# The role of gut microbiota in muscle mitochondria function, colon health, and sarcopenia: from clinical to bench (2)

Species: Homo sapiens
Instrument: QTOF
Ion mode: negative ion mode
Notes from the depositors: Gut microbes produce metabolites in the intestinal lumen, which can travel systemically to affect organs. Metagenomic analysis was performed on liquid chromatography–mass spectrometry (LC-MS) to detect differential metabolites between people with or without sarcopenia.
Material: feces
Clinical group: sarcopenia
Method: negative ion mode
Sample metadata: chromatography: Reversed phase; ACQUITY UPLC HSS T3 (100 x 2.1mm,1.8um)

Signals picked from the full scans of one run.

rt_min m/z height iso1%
13.64 194.955 3.5e2 -
13.66 147.946 3.0e2 -
13.68 223.822 3.1e2 -
13.70 195.906 3.5e2 -
13.70 270.914 2.5e2 -
13.71 203.857 3.4e2 -
13.73 157.863 3.2e2 -
13.73 275.823 2.7e2 -
13.75 146.939 3.5e2 -
13.75 150.938 2.9e2 -
13.76 59.015 3.6e2 -
13.77 267.938 4.2e2 -
13.77 183.878 2.9e2 -
13.77 145.967 2.6e2 -
13.78 217.860 2.9e2 -
13.78 1036.994 2.9e2 -
13.81 139.873 3.2e2 -
13.81 87.926 3.0e2 -
13.85 255.821 3.5e2 -
13.88 204.863 3.3e2 -
13.88 181.937 2.5e2 -
13.90 173.013 3.3e2 -
